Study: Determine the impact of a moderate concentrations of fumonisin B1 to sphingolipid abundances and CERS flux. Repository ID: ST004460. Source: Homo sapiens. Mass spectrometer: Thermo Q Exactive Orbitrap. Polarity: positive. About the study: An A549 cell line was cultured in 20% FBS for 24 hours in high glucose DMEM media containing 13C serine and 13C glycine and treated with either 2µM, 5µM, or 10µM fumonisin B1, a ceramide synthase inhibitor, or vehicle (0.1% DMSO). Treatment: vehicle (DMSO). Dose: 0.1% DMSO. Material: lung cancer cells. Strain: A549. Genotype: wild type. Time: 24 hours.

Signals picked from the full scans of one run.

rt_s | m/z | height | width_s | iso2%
92 | 412.757 | 3.5e5 | 14 | -
92 | 294.842 | 3.3e5 | 16 | -
92 | 274.964 | 2.7e5 | 16 | -
92 | 496.757 | 2.3e5 | 13 | -
92 | 392.706 | 2.2e5 | 11 | -
92 | 554.716 | 2.1e5 | 13 | -
92 | 736.662 | 2.0e5 | 12 | -
92 | 698.754 | 1.9e5 | 15 | -
92 | 734.665 | 1.7e5 | 14 | -
92 | 584.834 | 7.1e5 | 19 | -
92 | 644.789 | 3.5e5 | 18 | -
92 | 516.807 | 3.1e5 | 18 | -
92 | 438.798 | 2.8e5 | 14 | -
92 | 388.910 | 2.4e5 | 21 | -
92 | 492.763 | 2.3e5 | 14 | -
92 | 552.719 | 2.3e5 | 15 | -
92 | 634.722 | 2.2e5 | 14 | -
92 | 400.777 | 2.1e5 | 13 | -
92 | 574.766 | 2.0e5 | 15 | -
92 | 636.719 | 1.7e5 | 16 | -
93 | 518.804 | 4.1e5 | 16 | -
93 | 378.842 | 3.8e5 | 20 | -
93 | 586.830 | 3.3e5 | 19 | -
93 | 320.884 | 3.2e5 | 20 | -
93 | 676.706 | 2.8e5 | 15 | -
93 | 660.763 | 1.8e5 | 18 | -
93 | 442.875 | 1.7e6 | 18 | -
93 | 386.913 | 1.6e6 | 21 | -
93 | 360.871 | 1.3e6 | 16 | -
93 | 582.837 | 5.5e5 | 19 | -
93 | 230.938 | 5.2e5 | 21 | -
93 | 318.887 | 4.6e5 | 21 | -
93 | 376.845 | 3.9e5 | 17 | -
93 | 700.751 | 3.5e5 | 16 | -
93 | 576.763 | 3.0e5 | 14 | -
93 | 224.904 | 2.2e5 | 18 | -
93 | 410.760 | 2.1e5 | 13 | -
93 | 520.802 | 2.0e5 | 17 | -
94 | 444.872 | 1.6e6 | 19 | -
94 | 526.875 | 9.8e5 | 21 | 30
94 | 236.884 | 9.3e5 | 18 | -
94 | 446.869 | 5.1e5 | 19 | -
94 | 600.808 | 3.4e5 | 19 | -
94 | 702.748 | 3.0e5 | 16 | -
94 | 726.792 | 2.3e5 | 18 | -
94 | 462.843 | 2.0e5 | 17 | -
94 | 403.910 | 1.9e5 | 22 | -
94 | 356.795 | 1.8e5 | 10 | -
94 | 504.827 | 4.3e5 | 17 | -
94 | 434.804 | 4.2e5 | 14 | -
94 | 640.795 | 3.0e5 | 18 | -
94 | 668.834 | 2.4e5 | 19 | -
94 | 598.810 | 2.3e5 | 17 | -
94 | 309.948 | 2.2e5 | 20 | -
94 | 740.770 | 2.0e5 | 19 | -
94 | 578.760 | 2.0e5 | 13 | -
94 | 261.931 | 1.9e5 | 20 | -
94 | 602.805 | 1.8e5 | 16 | -
94 | 306.907 | 1.8e5 | 19 | -
94 | 680.813 | 1.6e5 | 19 | -
94 | 380.840 | 1.6e5 | 14 | -
95 | 664.840 | 3.7e5 | 20 | -
95 | 724.795 | 3.3e5 | 19 | -
95 | 468.916 | 1.4e6 | 22 | -
95 | 524.878 | 1.0e6 | 21 | -
95 | 458.849 | 5.6e5 | 20 | -
95 | 264.014 | 3.5e5 | 36 | -
95 | 296.009 | 2.0e5 | 28 | -
95 | 331.002 | 1.6e5 | 23 | -
96 | 542.849 | 4.2e5 | 18 | -
96 | 610.875 | 2.0e5 | 18 | -
96 | 467.922 | 2.0e5 | 21 | -
96 | 454.900 | 1.6e5 | 14 | -
97 | 606.881 | 6.9e5 | 22 | -
97 | 658.766 | 2.4e5 | 15 | -
97 | 484.890 | 5.2e5 | 19 | -
97 | 666.837 | 4.4e5 | 20 | -
97 | 540.852 | 3.7e5 | 21 | -
97 | 722.798 | 2.4e5 | 19 | -
97 | 544.846 | 1.6e5 | 19 | -
98 | 401.913 | 1.9e5 | 23 | -
98 | 328.954 | 7.3e5 | 27 | -
98 | 400.890 | 7.0e5 | 19 | -
98 | 682.811 | 2.4e5 | 17 | -
99 | 622.855 | 3.0e5 | 18 | -
99 | 343.955 | 1.7e5 | 25 | -
99 | 548.922 | 1.3e6 | 24 | -
99 | 550.919 | 8.0e5 | 23 | -
99 | 608.878 | 6.6e5 | 20 | -
99 | 632.922 | 5.3e5 | 18 | -
99 | 688.884 | 5.1e5 | 17 | -
99 | 690.881 | 4.3e5 | 18 | -
99 | 624.852 | 3.2e5 | 19 | -
99 | 470.913 | 2.0e5 | 23 | -
100 | 262.925 | 1.7e6 | 22 | -
100 | 425.958 | 1.8e5 | 20 | -
100 | 246.912 | 1.8e5 | 23 | -
100 | 482.893 | 7.8e5 | 18 | -
100 | 712.929 | 5.0e5 | 16 | 63
100 | 402.887 | 4.7e5 | 20 | -
100 | 394.945 | 3.0e5 | 25 | -
100 | 746.843 | 2.6e5 | 17 | -
100 | 748.839 | 2.5e5 | 16 | -
100 | 246.095 | 2.4e5 | 16 | -
101 | 258.069 | 1.6e5 | 21 | -
101 | 296.066 | 1.1e6 | 16 | -
101 | 299.009 | 5.0e5 | 27 | -
101 | 564.896 | 4.7e5 | 18 | -
101 | 566.893 | 3.3e5 | 18 | -
101 | 355.046 | 3.2e5 | 14 | -
102 | 424.934 | 1.1e6 | 17 | -
102 | 342.931 | 6.8e5 | 21 | -
102 | 646.899 | 3.5e5 | 15 | -
102 | 367.999 | 2.6e5 | 20 | -
102 | 532.006 | 2.3e5 | 15 | -
102 | 316.028 | 1.9e5 | 23 | -
102 | 706.855 | 1.9e5 | 17 | -
102 | 630.925 | 9.1e5 | 17 | -
102 | 276.902 | 5.4e5 | 18 | -
102 | 648.896 | 2.4e5 | 15 | -
102 | 704.858 | 2.2e5 | 14 | -
102 | 278.899 | 2.0e5 | 19 | -
103 | 474.047 | 4.4e5 | 15 | -
103 | 656.967 | 3.3e5 | 14 | -
103 | 476.948 | 2.5e5 | 22 | -
103 | 221.042 | 2.2e5 | 17 | -
103 | 326.056 | 1.9e5 | 16 | -
103 | 362.095 | 1.1e6 | 10 | -
103 | 654.970 | 1.1e6 | 15 | -
103 | 285.996 | 6.5e5 | 30 | -
103 | 588.941 | 6.2e5 | 14 | 38
103 | 670.944 | 3.5e5 | 14 | -
103 | 450.002 | 3.1e5 | 18 | -
103 | 333.992 | 2.7e5 | 19 | -
103 | 344.928 | 2.5e5 | 21 | -
103 | 738.970 | 1.6e5 | 14 | -
104 | 340.072 | 5.9e5 | 15 | -
104 | 558.951 | 2.0e5 | 16 | -
104 | 426.932 | 4.0e5 | 18 | -
104 | 573.970 | 2.5e5 | 18 | -
104 | 728.903 | 2.1e5 | 14 | -
105 | 679.014 | 1.6e6 | 12 | 6
105 | 506.938 | 8.4e5 | 16 | 38
105 | 730.899 | 1.7e5 | 13 | -
105 | 530.982 | 1.3e6 | 13 | -
105 | 574.964 | 6.5e5 | 16 | -
105 | 736.973 | 5.8e5 | 13 | -
105 | 300.946 | 4.3e5 | 18 | -
105 | 556.050 | 2.0e5 | 15 | -
106 | 310.040 | 1.1e6 | 21 | -
106 | 582.996 | 3.6e5 | 15 | -
106 | 287.993 | 2.2e5 | 27 | -
106 | 517.013 | 2.1e5 | 15 | -
106 | 241.105 | 1.9e5 | 19 | -
106 | 655.973 | 1.7e5 | 13 | -
106 | 374.056 | 1.7e5 | 14 | -
106 | 327.084 | 1.6e5 | 17 | -
106 | 367.979 | 2.5e5 | 17 | -
106 | 353.006 | 1.9e5 | 13 | -
107 | 598.015 | 5.7e5 | 14 | -
107 | 694.988 | 3.3e5 | 14 | -
108 | 516.012 | 9.2e5 | 16 | -
108 | 418.989 | 8.3e5 | 18 | -
108 | 612.985 | 6.5e5 | 13 | -
108 | 500.992 | 6.5e5 | 17 | -
108 | 336.986 | 5.5e5 | 19 | -
108 | 270.956 | 3.5e5 | 21 | -
108 | 664.999 | 2.0e5 | 14 | -
108 | 531.986 | 1.9e5 | 14 | -
108 | 254.983 | 2.0e6 | 29 | -
108 | 295.115 | 1.2e6 | 20 | -
108 | 311.089 | 1.1e6 | 18 | -
108 | 228.037 | 8.6e5 | 29 | -
108 | 392.043 | 5.3e5 | 19 | -
108 | 286.970 | 4.0e5 | 20 | -
108 | 369.131 | 3.6e5 | 17 | -
108 | 325.105 | 2.5e5 | 23 | -
108 | 531.003 | 2.4e5 | 17 | -
108 | 382.950 | 2.1e5 | 15 | -
108 | 464.953 | 2.1e5 | 15 | -
109 | 434.963 | 2.0e5 | 16 | -
109 | 352.960 | 1.8e5 | 16 | -
110 | 309.131 | 4.0e5 | 32 | -
110 | 285.976 | 3.6e5 | 20 | -
110 | 311.110 | 1.9e5 | 30 | -
110 | 242.962 | 1.5e5 | 17 | -
111 | 292.960 | 2.4e5 | 19 | -
111 | 269.099 | 2.4e5 | 28 | -
111 | 368.974 | 1.7e5 | 15 | -
111 | 449.000 | 1.9e5 | 17 | -
112 | 353.157 | 4.9e5 | 18 | -
112 | 226.988 | 4.4e5 | 19 | -
112 | 299.089 | 4.0e5 | 19 | -
112 | 355.173 | 2.5e5 | 54 | -
112 | 225.073 | 2.5e5 | 21 | -
112 | 225.110 | 1.9e5 | 22 | -
112 | 281.079 | 1.8e5 | 27 | -
112 | 344.985 | 1.7e5 | 51 | -
112 | 371.147 | 1.7e5 | 45 | -
112 | 283.115 | 6.3e5 | 22 | 25
112 | 277.105 | 4.3e5 | 26 | -
112 | 313.105 | 3.6e5 | 26 | -
112 | 271.115 | 3.1e5 | 19 | -
112 | 341.100 | 1.5e5 | 50 | -
113 | 281.100 | 2.3e5 | 39 | -
113 | 290.160 | 3.3e5 | 23 | -
114 | 267.121 | 5.4e5 | 35 | -
114 | 295.094 | 5.4e5 | 25 | -
114 | 297.131 | 4.6e5 | 58 | -
114 | 265.105 | 3.8e5 | 37 | -
114 | 341.157 | 3.1e5 | 36 | -
114 | 291.120 | 2.9e5 | 24 | -
114 | 287.089 | 1.9e5 | 16 | -
114 | 293.079 | 2.8e5 | 18 | -
114 | 357.131 | 2.8e5 | 26 | -
114 | 307.094 | 1.9e5 | 21 | -
114 | 251.089 | 1.6e5 | 29 | -
115 | 283.151 | 1.8e5 | 29 | -
116 | 351.142 | 1.7e5 | 41 | -
117 | 321.131 | 2.1e5 | 49 | -
118 | 337.126 | 1.6e5 | 33 | -
120 | 272.149 | 1.6e5 | 26 | -
120 | 274.165 | 4.1e5 | 26 | -
121 | 251.125 | 3.0e5 | 32 | -
121 | 639.155 | 1.9e5 | 35 | -
122 | 239.089 | 5.6e5 | 29 | -
122 | 269.135 | 3.6e5 | 29 | -
122 | 285.131 | 3.1e5 | 32 | -
122 | 249.110 | 2.2e5 | 26 | -
122 | 279.120 | 8.7e5 | 26 | 4
122 | 253.105 | 5.5e5 | 35 | -
122 | 337.162 | 4.1e5 | 41 | -
122 | 353.136 | 2.4e5 | 30 | -
122 | 283.094 | 2.2e5 | 29 | -
122 | 329.157 | 1.8e5 | 27 | -
123 | 281.136 | 3.0e5 | 48 | -
124 | 237.110 | 2.8e5 | 25 | -
127 | 242.917 | 3.5e5 | 104 | -
129 | 327.178 | 2.0e5 | 34 | -
129 | 262.982 | 1.8e5 | 66 | -
129 | 265.141 | 1.6e5 | 22 | -
130 | 617.173 | 2.2e5 | 54 | -
131 | 615.167 | 1.7e5 | 50 | -
132 | 263.126 | 2.3e5 | 31 | -
138 | 220.935 | 2.1e5 | 108 | -
138 | 295.152 | 3.6e5 | 34 | -
138 | 381.189 | 3.0e5 | 33 | -
138 | 325.162 | 2.9e5 | 120 | -
138 | 293.136 | 2.7e5 | 53 | -
138 | 335.147 | 1.6e5 | 58 | -
143 | 339.121 | 3.8e5 | 38 | -
147 | 323.147 | 6.2e5 | 42 | -
152 | 318.191 | 4.9e5 | 39 | -
153 | 343.173 | 2.1e5 | 65 | -
154 | 348.202 | 2.0e5 | 52 | -
155 | 369.189 | 1.5e5 | 153 | -
168 | 327.121 | 1.7e5 | 49 | -
168 | 392.228 | 3.0e5 | 40 | -
171 | 311.147 | 5.2e5 | 50 | -
171 | 397.184 | 2.4e5 | 39 | -
181 | 355.116 | 3.2e5 | 47 | -
182 | 339.142 | 4.4e5 | 54 | -
182 | 299.147 | 2.3e5 | 43 | -
190 | 334.186 | 9.5e5 | 53 | -
193 | 304.176 | 1.8e5 | 69 | -
194 | 302.196 | 3.6e5 | 41 | -
195 | 237.029 | 2.9e5 | 98 | -
204 | 307.152 | 1.8e5 | 41 | -
210 | 327.142 | 2.8e5 | 35 | -
224 | 315.159 | 2.3e5 | 21 | -
224 | 255.159 | 1.9e5 | 82 | -
224 | 388.233 | 1.7e5 | 96 | -
224 | 322.186 | 1.6e5 | 28 | -
230 | 357.131 | 1.8e5 | 24 | -
231 | 376.233 | 4.5e5 | 32 | -
231 | 341.157 | 4.2e5 | 26 | -
231 | 381.189 | 2.0e5 | 39 | -
231 | 385.184 | 1.9e5 | 52 | 12
239 | 336.202 | 1.2e6 | 22 | -
239 | 331.191 | 4.8e5 | 11 | -
243 | 397.147 | 1.6e5 | 36 | -
245 | 318.192 | 1.6e6 | 19 | -
249 | 392.228 | 3.4e5 | 62 | -
249 | 380.228 | 2.4e5 | 40 | -
249 | 283.191 | 2.2e5 | 17 | -
249 | 464.286 | 1.8e5 | 11 | -
250 | 346.223 | 7.7e5 | 21 | -
250 | 351.178 | 2.2e5 | 23 | -
250 | 383.205 | 1.5e5 | 82 | -
255 | 271.191 | 3.6e5 | 12 | -
255 | 316.176 | 1.9e5 | 15 | -
255 | 288.217 | 1.7e5 | 11 | -
257 | 394.223 | 2.8e5 | 7 | -
257 | 425.215 | 2.6e5 | 25 | -
259 | 420.260 | 5.4e5 | 23 | -
259 | 290.196 | 2.2e5 | 24 | -
261 | 341.194 | 7.8e5 | 6 | -
261 | 311.186 | 4.7e5 | 9 | -
261 | 320.207 | 3.5e5 | 15 | -
261 | 301.201 | 2.9e5 | 7 | -
261 | 285.206 | 2.0e5 | 8 | -
261 | 462.270 | 2.0e5 | 42 | -
261 | 285.170 | 1.9e5 | 38 | -
262 | 319.212 | 6.3e5 | 6 | -
262 | 374.218 | 2.5e5 | 60 | -
262 | 358.223 | 2.1e5 | 56 | -
263 | 394.244 | 4.6e5 | 16 | -
263 | 325.201 | 2.7e5 | 56 | -
263 | 267.159 | 1.6e5 | 78 | -
266 | 399.199 | 2.6e5 | 17 | -
266 | 506.297 | 2.4e5 | 43 | -
266 | 374.254 | 2.0e5 | 54 | -
266 | 269.175 | 1.8e5 | 55 | -
266 | 253.180 | 1.8e5 | 32 | -
269 | 332.207 | 2.6e5 | 40 | -
270 | 364.233 | 2.1e5 | 58 | -
271 | 422.239 | 1.9e5 | 22 | -
272 | 448.255 | 4.8e5 | 23 | -
272 | 295.191 | 4.3e5 | 7 | -
273 | 436.255 | 7.2e5 | 19 | -
274 | 379.216 | 3.1e5 | 10 | -
275 | 441.210 | 2.3e5 | 17 | -
278 | 416.265 | 3.4e5 | 21 | -
278 | 367.173 | 4.5e5 | 15 | -
278 | 383.147 | 1.6e5 | 16 | -
279 | 418.244 | 4.3e5 | 28 | -
279 | 490.301 | 2.4e5 | 26 | -
279 | 344.243 | 2.1e5 | 17 | -
279 | 287.185 | 1.6e5 | 13 | -
279 | 615.405 | 9.7e5 | 4 | 5
279 | 237.185 | 2.5e5 | 9 | -
279 | 410.239 | 1.6e5 | 16 | -
280 | 255.196 | 4.7e5 | 7 | -
280 | 390.249 | 3.4e5 | 34 | -
280 | 434.275 | 2.6e5 | 61 | -
280 | 282.204 | 2.2e5 | 6 | -
280 | 257.175 | 1.9e5 | 9 | -
281 | 228.196 | 3.1e5 | 8 | -
281 | 271.154 | 1.5e5 | 10 | -
282 | 317.172 | 2.1e5 | 5 | -
284 | 341.232 | 4.0e5 | 7 | -
284 | 457.205 | 1.6e5 | 8 | -
285 | 452.249 | 1.2e6 | 8 | -
285 | 341.157 | 3.6e5 | 10 | -
285 | 378.249 | 2.6e5 | 28 | -
285 | 304.212 | 2.5e5 | 20 | -
285 | 358.259 | 2.0e5 | 8 | -
286 | 430.244 | 1.8e5 | 26 | -
286 | 369.227 | 1.6e5 | 72 | -
287 | 315.159 | 2.1e5 | 5 | -
287 | 329.175 | 6.9e5 | 5 | -
287 | 502.193 | 1.7e5 | 9 | -
288 | 336.202 | 1.1e6 | 9 | -
288 | 450.270 | 4.0e5 | 28 | -
288 | 329.196 | 2.0e5 | 13 | -
288 | 334.223 | 2.2e5 | 9 | -
288 | 304.176 | 1.7e5 | 10 | -
291 | 432.259 | 5.9e5 | 15 | -
293 | 376.260 | 8.1e5 | 5 | -
293 | 398.242 | 1.9e5 | 5 | -
294 | 279.193 | 3.4e5 | 6 | -
294 | 257.211 | 2.5e5 | 7 | -
294 | 299.258 | 1.6e5 | 6 | -
294 | 313.198 | 2.4e5 | 18 | -
295 | 534.327 | 2.0e5 | 21 | -
295 | 343.248 | 1.6e5 | 8 | -
295 | 365.230 | 1.6e5 | 8 | -
295 | 515.349 | 2.5e5 | 11 | -
296 | 360.238 | 3.4e5 | 38 | -
297 | 383.168 | 1.1e6 | 5 | -
297 | 399.142 | 4.7e5 | 6 | -
297 | 308.243 | 4.6e5 | 19 | -
297 | 460.291 | 3.0e5 | 28 | -
297 | 353.273 | 2.7e5 | 16 | -
297 | 291.217 | 2.1e5 | 20 | -
297 | 386.254 | 1.8e5 | 35 | -
297 | 316.212 | 1.6e5 | 11 | -
298 | 516.209 | 1.1e6 | 9 | 8
298 | 401.251 | 9.0e5 | 17 | -
298 | 357.225 | 6.2e5 | 18 | -
298 | 461.251 | 1.9e5 | 16 | -
298 | 515.850 | 1.9e5 | 8 | -
299 | 352.269 | 1.7e6 | 17 | -
299 | 471.322 | 1.3e6 | 10 | -
299 | 493.335 | 7.0e5 | 9 | -
299 | 320.207 | 4.7e5 | 14 | -
299 | 621.382 | 4.1e5 | 13 | -
299 | 407.760 | 3.2e5 | 10 | -
299 | 335.243 | 2.7e5 | 16 | -
299 | 665.409 | 2.7e5 | 13 | -
299 | 429.774 | 2.6e5 | 9 | -
299 | 593.330 | 2.4e5 | 13 | -
299 | 306.290 | 2.2e5 | 5 | -
299 | 486.354 | 2.1e5 | 14 | -
299 | 446.282 | 2.0e5 | 14 | -
299 | 379.269 | 1.9e5 | 15 | -
299 | 451.787 | 1.7e5 | 9 | -
299 | 388.269 | 1.6e5 | 27 | -
299 | 521.164 | 1.6e5 | 9 | -
300 | 449.309 | 1.8e6 | 11 | -
